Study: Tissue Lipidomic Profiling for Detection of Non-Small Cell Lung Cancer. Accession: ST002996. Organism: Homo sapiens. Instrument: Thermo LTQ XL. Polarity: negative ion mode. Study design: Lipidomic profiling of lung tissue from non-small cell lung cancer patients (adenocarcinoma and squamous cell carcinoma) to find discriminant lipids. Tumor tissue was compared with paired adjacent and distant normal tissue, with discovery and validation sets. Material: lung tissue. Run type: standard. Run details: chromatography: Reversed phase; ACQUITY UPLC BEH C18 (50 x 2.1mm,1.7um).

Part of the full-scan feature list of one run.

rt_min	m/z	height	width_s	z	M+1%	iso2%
0.99	180.0298	2.5e4	34	-	-	-
0.99	724.9110	2.5e4	15	-	-	-
0.99	117.0545	2.2e4	23	-	-	-
0.99	253.0202	2.2e4	23	-	-	-
1.02	202.0618	3.2e4	19	-	-	-
1.02	179.0350	2.2e4	25	-	-	-
1.05	363.0103	2.7e4	67	-	-	-
1.05	207.9163	2.2e4	23	-	-	-
1.05	219.9342	2.0e4	29	-	-	-
1.08	143.0353	4.4e4	35	-	-	-
1.08	193.0512	2.6e4	38	-	-	-
1.08	254.0140	2.4e4	70	-	-	-
1.08	127.0138	2.1e4	33	-	-	-
1.12	440.8897	2.0e4	33	-	-	-
1.12	187.0144	2.0e4	27	-	-	-
1.12	239.9494	1.7e4	37	-	-	-
1.15	238.8583	2.6e4	31	-	-	-
1.15	292.9684	2.2e4	18	-	-	-
1.15	112.9525	1.9e4	14	-	-	-
1.15	430.3181	1.7e4	10	-	-	-
1.18	221.8004	3.7e4	63	-	-	-
1.18	234.1581	2.4e4	37	-	-	-
1.18	139.0503	2.3e4	12	-	-	-
1.18	298.9577	2.3e4	14	-	-	-
1.18	331.0665	2.2e4	21	-	-	-
1.18	120.0444	1.7e4	19	-	-	-
1.18	225.0414	1.5e4	18	-	-	-
1.21	130.0499	2.6e4	69	-	-	-
1.21	125.0233	2.3e4	70	-	-	-
1.21	297.0103	2.1e4	29	-	-	-
1.21	198.9661	2.0e4	14	-	-	-
1.21	166.0502	1.8e4	36	-	-	-
1.24	191.0568	2.0e4	45	-	-	-
1.28	545.0771	3.8e4	14	-	-	-
1.28	183.0042	2.9e4	89	-	-	-
1.28	220.0624	2.8e4	37	-	-	-
1.28	144.9225	2.3e4	17	-	-	-
1.28	225.0778	2.3e4	51	-	-	-
1.28	178.9483	2.1e4	27	-	-	-
1.28	471.9844	1.8e4	14	-	-	-
1.28	122.0430	1.6e4	28	-	-	-
1.31	341.0495	2.9e4	18	-	-	-
1.31	168.9051	2.5e4	63	-	-	-
1.31	257.9545	2.3e4	21	-	-	-
1.31	273.0610	2.1e4	26	-	-	-
1.31	345.0624	2.0e4	18	-	-	-
1.31	387.0109	1.8e4	23	-	-	-
1.34	166.0139	2.4e4	74	-	-	-
1.34	171.1020	2.4e4	59	-	-	-
1.34	221.9321	2.1e4	18	-	-	-
1.34	357.0993	2.0e4	24	-	-	-
1.34	217.9885	1.8e4	27	-	-	-
1.34	298.9439	1.8e4	16	-	-	-
1.34	239.1290	1.7e4	32	-	-	-
1.38	175.8277	2.1e4	18	-	-	-
1.38	305.0506	2.0e4	22	-	-	-
1.38	190.0254	2.0e4	22	-	-	-
1.38	219.0513	1.8e4	37	-	-	-
1.41	392.9307	2.9e4	70	-	-	-
1.41	182.9880	2.6e4	151	-	-	-
1.44	135.0441	2.5e4	55	-	-	-
1.44	170.0717	2.3e4	28	-	-	-
1.44	280.9974	2.1e4	16	-	-	-
1.44	405.9063	2.1e4	22	-	-	-
1.44	145.0861	2.0e4	14	-	-	-
1.47	157.0110	3.2e4	22	-	-	-
1.47	201.8475	3.0e4	16	-	-	-
1.47	135.0302	2.6e4	41	-	-	-
1.47	222.0782	2.4e4	54	-	-	-
1.47	157.0862	2.4e4	37	-	-	-
1.47	342.9479	2.1e4	16	-	-	-
1.47	297.1533	2.0e4	14	-	-	-
1.47	228.0807	1.8e4	18	-	-	-
1.47	253.0931	1.8e4	26	-	-	-
1.47	189.0412	1.8e4	16	-	-	-
1.51	143.0354	5.7e4	18	-	-	-
1.54	513.2266	3.3e4	8	-	-	-
1.54	534.9235	2.9e4	14	-	-	-
1.54	724.9115	2.9e4	12	-	-	-
1.54	139.0503	2.7e4	12	-	-	-
1.54	367.2648	2.6e4	24	-	-	-
1.54	170.0464	2.5e4	48	-	-	-
1.54	182.9207	2.4e4	36	-	-	-
1.54	125.0345	2.3e4	43	-	-	-
1.54	202.0618	1.9e4	30	-	-	-
1.57	145.0509	5.8e4	20	-	-	-
1.57	186.1130	2.4e4	43	-	-	-
1.57	123.0553	2.0e4	12	-	-	-
1.57	185.0351	1.9e4	33	-	-	-
1.57	226.0370	1.8e4	20	-	-	-
1.57	294.9539	1.8e4	18	-	-	-
1.61	700.9095	3.3e4	26	-	-	-
1.61	252.0390	2.3e4	45	-	-	-
1.61	289.9371	2.3e4	39	-	-	-
1.61	257.9547	2.2e4	18	-	-	-
1.61	325.9559	2.1e4	32	-	-	-
1.61	255.2333	2.1e4	16	-	-	-
1.61	167.9851	1.8e4	8	-	-	-
1.61	286.9704	1.6e4	26	-	-	-
1.61	548.1502	1.5e4	20	-	-	-
1.67	216.9970	2.5e4	73	-	-	-
1.67	198.0668	2.2e4	55	-	-	-
1.67	470.0251	2.1e4	28	-	-	-
1.67	259.0454	1.7e4	14	-	-	-
1.71	455.0662	2.8e4	81	-	-	-
1.71	249.0786	1.9e4	18	-	-	-
1.74	219.0089	2.8e4	62	-	-	-
1.74	190.0617	2.1e4	12	-	-	-
1.74	615.1344	2.0e4	52	-	-	-
1.74	213.0415	1.8e4	30	-	-	-
1.74	162.0482	1.8e4	39	-	-	-
1.74	327.0716	1.7e4	10	-	-	-
1.74	237.0782	1.5e4	25	-	-	-
1.78	182.9541	2.8e4	56	-	-	-
1.78	225.7957	2.6e4	30	-	-	-
1.78	222.0419	2.5e4	16	-	-	-
1.78	225.9087	2.1e4	16	-	-	-
1.78	219.9343	2.0e4	16	-	-	-
1.78	220.0626	1.7e4	18	-	-	-
1.81	187.0256	4.0e4	153	-	-	-
1.81	377.9113	2.4e4	78	-	-	-
1.81	178.9483	2.3e4	24	-	-	-
1.81	298.9577	2.2e4	18	-	-	-
1.81	323.0604	2.0e4	45	-	-	-
1.81	145.0861	1.9e4	21	-	-	-
1.81	252.0235	1.9e4	12	-	-	-
1.81	129.0125	1.8e4	12	-	-	-
1.84	299.2595	3.6e4	14	-	-	-
1.84	219.0515	2.2e4	36	-	-	-
1.84	210.0779	2.2e4	19	-	-	-
1.84	313.2389	2.0e4	19	-	-	-
1.88	295.9664	2.0e4	18	-	-	-
1.88	109.9984	1.8e4	29	-	-	-
1.91	188.8871	2.4e4	16	-	-	-
1.91	257.8424	2.3e4	56	-	-	-
1.91	167.9028	2.2e4	46	-	-	-
1.91	182.9207	2.1e4	19	-	-	-
1.91	331.0666	2.0e4	22	-	-	-
1.91	261.9869	1.9e4	43	-	-	-
1.91	144.0656	1.6e4	19	-	-	-
1.95	143.0704	3.1e4	172	-	-	-
1.95	153.0185	2.9e4	44	-	-	-
1.95	166.0502	2.3e4	42	-	-	-
1.95	255.0724	2.2e4	23	-	-	-
1.95	350.9530	2.2e4	18	-	-	-
1.95	198.9662	2.1e4	15	-	-	-
1.95	198.0781	1.9e4	14	-	-	-
1.95	127.0376	1.8e4	19	-	-	-
1.95	195.0305	1.8e4	21	-	-	-
1.95	298.0038	1.7e4	17	-	-	-
1.98	143.0353	4.3e4	20	-	-	-
1.98	181.0620	3.2e4	36	-	-	-
1.98	168.0560	3.0e4	40	-	-	-
1.98	440.8897	2.4e4	31	-	-	-
1.98	224.9991	2.2e4	75	-	-	-
1.98	134.0237	2.2e4	10	-	-	-
1.98	358.9522	2.1e4	38	-	-	-
1.98	974.9787	2.1e4	49	-	-	-
1.98	346.9977	1.9e4	14	-	-	-
2.02	446.9066	3.5e4	138	-	-	-
2.02	255.2333	3.2e4	19	-	-	-
2.02	190.8878	2.7e4	37	-	-	-
2.02	157.0109	2.5e4	31	-	-	-
2.02	120.0443	2.4e4	33	-	-	-
2.02	232.9148	2.1e4	23	-	-	-
2.05	226.9660	2.4e4	17	-	-	-
2.05	158.0815	1.8e4	57	-	-	-
2.05	161.8932	1.6e4	15	-	-	-
2.08	143.0352	4.5e4	19	-	-	-
2.08	307.1458	2.9e4	21	-	-	-
2.08	221.0466	2.4e4	80	-	-	-
2.08	187.0144	2.2e4	8	-	-	-
2.08	291.0342	1.7e4	13	-	-	-
2.12	180.0298	2.8e4	73	-	-	-
2.12	239.1290	2.0e4	15	-	-	-
2.12	269.2127	1.8e4	13	-	-	-
2.16	361.0571	3.1e4	37	-	-	-
2.16	173.0350	2.7e4	184	-	-	-
2.16	127.0389	2.5e4	17	-	-	-
2.16	212.0574	2.5e4	112	-	-	-
2.16	405.9067	1.9e4	13	-	-	-
2.16	345.0622	1.9e4	35	-	-	-
2.19	193.0513	2.8e4	63	-	-	-
2.19	206.0466	2.4e4	15	-	-	-
2.19	226.0368	2.3e4	36	-	-	-
2.19	170.0716	2.3e4	48	-	-	-
2.19	313.0556	1.9e4	19	-	-	-
2.19	190.0253	1.8e4	11	-	-	-
2.23	541.2585	5.3e4	8	-	-	-
2.23	216.0072	3.8e4	86	-	-	-
2.23	151.0504	2.9e4	91	-	-	-
2.23	144.0445	1.9e4	11	-	-	-
2.23	353.2007	1.9e4	25	-	-	-
2.26	362.9417	4.5e4	19	-	-	-
2.26	700.9090	4.1e4	25	-	-	-
2.26	724.9115	4.0e4	23	-	-	-
2.26	396.8914	3.9e4	15	-	-	-
2.26	534.9244	3.1e4	11	-	-	-
2.26	159.0192	2.9e4	143	-	-	-
2.26	221.1546	2.3e4	13	-	-	-
2.26	220.0624	2.2e4	13	-	-	-
2.26	487.0271	2.2e4	40	-	-	-
2.26	197.0826	1.5e4	17	-	-	-
2.30	280.9974	3.6e4	138	-	-	-
2.30	340.2037	2.9e4	53	-	-	-
2.30	116.9197	2.3e4	13	-	-	-
2.30	222.9844	2.2e4	30	-	-	-
2.30	175.0506	2.1e4	65	-	-	-
2.30	199.0974	2.0e4	13	-	-	-
2.30	266.0398	2.0e4	27	-	-	-
2.30	158.0715	1.8e4	13	-	-	-
2.30	212.0463	1.6e4	15	-	-	-
2.33	196.0512	2.0e4	40	-	-	-
2.33	387.0107	2.0e4	29	-	-	-
2.33	328.9715	1.9e4	11	-	-	-
2.33	353.9549	1.8e4	23	-	-	-
2.37	213.0415	2.4e4	64	-	-	-
2.37	238.0732	2.3e4	23	-	-	-
2.37	253.0203	2.2e4	55	-	-	-
2.37	245.9838	2.1e4	42	-	-	-
2.37	273.0611	1.9e4	17	-	-	-
2.37	209.0830	1.9e4	17	-	-	-
2.37	175.8277	1.8e4	65	-	-	-
2.37	201.0776	1.8e4	36	-	-	-
2.40	182.9541	3.0e4	32	-	-	-
2.40	148.0143	2.7e4	42	-	-	-
2.40	228.0806	2.6e4	76	-	-	-
2.40	165.0298	2.5e4	77	-	-	-
2.40	269.2126	2.4e4	21	-	-	-
2.40	219.9342	2.2e4	30	-	-	-
2.40	236.0577	1.9e4	34	-	-	-
2.40	237.0785	1.8e4	28	-	-	-
2.40	208.9765	1.6e4	23	-	-	-
2.44	214.0619	2.1e4	25	-	-	-
2.44	521.0942	2.1e4	23	-	-	-
2.44	298.0039	2.0e4	19	-	-	-
2.44	210.0416	1.8e4	28	-	-	-
2.47	143.0353	4.0e4	13	-	-	-
2.47	100.9324	3.5e4	49	-	-	-
2.47	235.0626	3.2e4	122	-	-	-
2.47	206.0716	2.1e4	21	-	-	-
2.47	257.9547	1.9e4	17	-	-	-
2.47	346.9973	1.7e4	17	-	-	-
2.51	258.9518	2.7e4	32	-	-	-
2.51	179.0347	2.4e4	8	-	-	-
2.51	249.0786	2.3e4	34	-	-	-
2.51	307.1458	2.0e4	15	-	-	-
2.51	222.0419	1.9e4	28	-	-	-
2.51	259.9339	1.9e4	25	-	-	-
2.51	259.0452	1.7e4	21	-	-	-
2.51	139.0390	1.6e4	17	-	-	-
2.55	314.9530	5.3e4	51	-	-	-
2.55	150.9819	3.5e4	159	-	-	-
2.55	214.9980	3.0e4	19	-	-	-
2.55	124.0029	2.9e4	130	-	-	-
2.55	134.0461	2.8e4	19	-	-	-
2.55	254.0139	2.8e4	17	-	-	-
2.55	142.0500	2.3e4	80	-	-	-
2.55	392.9306	2.2e4	28	-	-	-
2.55	264.9348	2.1e4	47	-	-	-
2.55	250.9650	1.6e4	19	-	-	-
2.58	296.9479	5.5e4	34	-	-	-
2.58	215.8375	4.4e4	152	-	-	-
2.58	230.9559	3.9e4	61	-	-	-
2.58	221.0466	2.8e4	17	-	-	-
2.58	341.0498	2.1e4	23	-	-	-
2.58	1079.6392	1.9e4	21	-	-	-
2.58	248.9551	1.9e4	19	-	-	-
2.58	176.0347	1.8e4	15	-	-	-
2.61	112.9805	5.4e4	49	-	-	-
2.61	145.0508	5.1e4	28	-	-	-
2.61	143.0353	5.0e4	8	-	-	-
2.61	455.0680	2.6e4	70	-	-	-
2.61	224.0576	2.5e4	42	-	-	-
2.61	135.0302	2.4e4	26	-	-	-
2.61	295.0478	2.2e4	80	-	-	-
2.61	275.9265	1.6e4	19	-	-	-
2.65	113.0180	2.6e4	17	-	-	-
2.65	534.9239	1.9e4	15	-	-	-
2.65	223.0455	1.9e4	28	-	-	-
2.69	152.0637	3.5e4	48	-	-	-
2.69	159.8931	3.1e4	119	-	-	-
2.69	124.9981	2.3e4	57	-	-	-
2.69	331.0665	2.3e4	19	-	-	-
2.72	216.9971	2.9e4	13	-	-	-
2.72	226.0731	1.7e4	23	-	-	-
2.76	271.9575	4.8e4	52	-	-	-
2.76	134.9869	4.8e4	38	-	-	-
2.76	190.8878	3.1e4	38	-	-	-
2.76	171.1020	3.0e4	53	-	-	-
2.76	148.0143	2.7e4	32	-	-	-
2.76	182.9208	2.6e4	19	-	-	-
2.76	222.0782	2.4e4	60	-	-	-
2.76	117.0545	2.3e4	99	-	-	-
2.76	356.9517	2.0e4	15	-	-	-
2.79	581.0516	2.5e4	22	-	-	-
2.79	377.9114	2.3e4	41	-	-	-
2.79	186.1130	2.1e4	58	-	-	-
2.79	232.9148	2.1e4	25	-	-	-
2.79	198.0305	2.0e4	32	-	-	-
2.79	288.9370	1.9e4	30	-	-	-
2.79	219.0513	1.8e4	28	-	-	-
2.83	175.0617	3.7e4	52	-	-	-
2.83	224.9991	3.2e4	30	-	-	-
2.83	405.9066	1.9e4	38	-	-	-
2.83	135.0441	1.9e4	21	-	-	-
2.86	308.0406	2.8e4	20	-	-	-
2.86	187.0508	2.3e4	32	-	-	-
2.86	158.0815	2.2e4	15	-	-	-
2.86	310.0899	1.7e4	15	-	-	-
2.90	306.9383	3.5e4	117	-	-	-
2.90	225.0615	3.0e4	126	-	-	-
2.90	156.8941	3.0e4	85	-	-	-
2.90	165.0298	2.8e4	54	-	-	-
2.90	153.0185	2.6e4	13	-	-	-
2.90	219.0090	2.5e4	40	-	-	-
2.90	591.0775	1.9e4	14	-	-	-
2.93	304.9145	4.5e4	54	-	-	-
2.93	168.9888	2.4e4	14	-	-	-
2.93	178.9484	2.0e4	40	-	-	-
2.93	310.9664	1.8e4	19	-	-	-
2.93	122.0430	1.6e4	13	-	-	-
2.93	191.0352	1.4e4	14	-	-	-
2.97	225.9085	4.3e4	22	-	-	-
2.97	340.1304	2.8e4	34	-	-	-
2.97	283.2647	2.4e4	16	-	-	-
2.97	214.0620	2.2e4	27	-	-	-
2.97	244.9676	1.9e4	15	-	-	-
2.97	168.9050	1.9e4	8	-	-	-
3.01	648.9153	4.4e4	20	-	-	-
3.01	724.9120	4.2e4	13	-	-	-
3.01	366.9405	3.6e4	71	-	-	-
3.01	407.1693	2.8e4	10	-	-	-
3.01	257.8424	2.4e4	21	-	-	-
3.01	225.0779	2.3e4	62	-	-	-
3.01	195.0504	2.1e4	11	-	-	-
3.02	700.9092	4.7e4	12	-	-	-
3.02	143.0351	4.3e4	30	-	-	-
3.02	170.0464	2.2e4	58	-	-	-
3.02	325.9559	1.8e4	9	-	-	-
3.04	187.0144	2.9e4	63	-	-	-
3.04	225.7958	2.4e4	37	-	-	-
3.04	213.0774	2.3e4	34	-	-	-
3.06	534.9234	3.2e4	23	-	-	-
3.06	103.0388	2.6e4	16	-	-	-
3.06	298.0039	2.3e4	39	-	-	-
3.06	207.9164	2.3e4	22	-	-	-
3.06	220.0625	2.2e4	57	-	-	-
3.08	123.0552	3.0e4	84	-	-	-
3.08	124.9981	2.2e4	9	-	-	-
3.08	198.0668	1.9e4	49	-	-	-
3.08	363.0101	1.8e4	7	-	-	-
3.08	364.9354	1.8e4	11	-	-	-
3.08	289.9371	1.7e4	5	-	-	-
3.10	295.9663	2.9e4	50	-	-	-
3.10	182.9540	2.8e4	39	-	-	-
3.10	259.9341	2.6e4	25	-	-	-
3.10	323.0602	2.5e4	19	-	-	-
3.10	255.2334	2.2e4	15	-	-	-
3.10	209.0828	1.8e4	14	-	-	-
3.12	189.8576	3.6e4	28	-	-	-
3.12	135.0302	3.4e4	17	-	-	-
3.12	179.9805	3.2e4	183	-	-	-
3.12	392.9308	2.9e4	26	-	-	-
3.12	182.9208	2.7e4	13	-	-	-
3.12	224.9990	2.7e4	11	-	-	-
3.12	178.0616	2.6e4	17	-	-	-
3.12	221.0466	2.4e4	24	-	-	-
3.12	326.1879	2.4e4	11	-	-	-
3.12	223.0457	2.3e4	7	-	-	-
3.12	264.9350	2.2e4	5	-	-	-
3.12	333.9389	1.6e4	7	-	-	-
3.14	207.9758	5.5e4	149	-	-	-
3.14	306.9382	3.2e4	22	-	-	-
3.14	221.0299	2.5e4	26	-	-	-
3.14	191.0567	2.2e4	11	-	-	-
3.14	337.2061	1.9e4	12	-	-	-
3.14	236.0575	1.9e4	14	-	-	-
3.16	151.0504	3.0e4	40	-	-	-
3.16	239.0576	2.6e4	11	-	-	-
3.16	219.9342	2.2e4	7	-	-	-
3.16	291.0342	2.1e4	11	-	-	-
3.16	120.0443	1.9e4	11	-	-	-
3.16	175.0506	1.9e4	15	-	-	-
3.18	190.0617	2.6e4	45	-	-	-
3.18	117.0545	2.6e4	6	-	-	-
3.18	206.0467	2.2e4	14	-	-	-
3.18	167.9851	2.1e4	13	-	-	-
3.20	273.0610	2.6e4	40	-	-	-
3.20	201.0775	2.5e4	44	-	-	-
3.20	183.0041	2.3e4	33	-	-	-
3.20	308.0407	2.3e4	6	-	-	-
3.20	205.0515	2.3e4	25	-	-	-
3.20	206.0716	2.0e4	25	-	-	-
3.20	346.9973	1.8e4	12	-	-	-
3.20	161.8934	1.7e4	7	-	-	-
3.22	340.2038	3.1e4	40	-	-	-
3.22	168.0560	2.9e4	55	-	-	-
3.22	252.0389	2.7e4	25	-	-	-
3.22	245.9841	2.3e4	19	-	-	-
